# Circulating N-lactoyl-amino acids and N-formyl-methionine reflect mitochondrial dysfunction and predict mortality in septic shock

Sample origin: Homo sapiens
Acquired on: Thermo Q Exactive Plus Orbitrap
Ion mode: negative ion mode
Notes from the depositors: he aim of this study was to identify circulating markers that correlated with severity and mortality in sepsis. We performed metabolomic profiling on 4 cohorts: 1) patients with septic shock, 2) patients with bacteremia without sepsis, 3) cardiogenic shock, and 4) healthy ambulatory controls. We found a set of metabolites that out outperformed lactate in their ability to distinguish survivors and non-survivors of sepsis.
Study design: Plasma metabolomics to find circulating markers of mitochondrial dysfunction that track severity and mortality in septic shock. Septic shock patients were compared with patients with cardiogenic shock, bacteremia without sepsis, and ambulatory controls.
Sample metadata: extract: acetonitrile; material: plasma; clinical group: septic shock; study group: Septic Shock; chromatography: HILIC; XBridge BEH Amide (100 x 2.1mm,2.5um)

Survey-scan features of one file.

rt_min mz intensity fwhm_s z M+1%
2.54 596.287 1.7e5 6 - -
2.54 329.621 1.3e5 6 - -
2.54 175.985 1.3e5 7 - -
2.54 163.040 1.0e5 15 - -
2.54 179.038 9.2e4 27 - -
2.54 306.164 9.1e4 20 - -
2.54 227.129 8.1e4 13 - -
2.54 161.072 7.3e4 11 - -
2.54 136.017 7.3e4 8 - -
2.56 248.166 9.1e5 12 1 18
2.56 295.112 8.6e5 11 2 33
2.56 75.009 5.7e5 7 - -
2.56 330.092 4.9e5 11 - -
2.56 175.098 4.5e5 22 - -
2.56 275.104 4.4e5 18 - -
2.56 195.066 4.0e5 12 - -
2.56 288.598 3.9e5 11 - -
2.56 117.055 3.5e5 4 - -
2.56 547.201 2.8e5 9 2 50
2.56 145.051 2.4e5 11 - -
2.56 288.779 2.3e5 5 - -
2.56 239.050 2.0e5 11 - -
2.56 320.071 2.0e5 8 - -
2.56 199.098 1.8e5 8 - -
2.56 489.208 1.6e5 13 - -
2.56 222.023 1.4e5 14 - -
2.56 444.276 1.4e5 13 - -
2.56 275.612 1.3e5 7 - -
2.56 103.015 1.3e5 11 - -
2.56 308.187 1.3e5 13 - -
2.56 290.104 1.2e5 18 - -
2.56 181.087 1.1e5 11 - -
2.56 234.042 1.0e5 11 - -
2.56 121.066 9.4e4 9 - -
2.56 163.018 8.0e4 13 - -
2.58 296.617 1.2e6 12 2 32
2.58 246.039 6.5e5 21 - -
2.58 116.929 6.4e5 23 - -
2.58 599.261 6.4e5 12 1 43
2.58 224.062 6.4e5 13 2 31
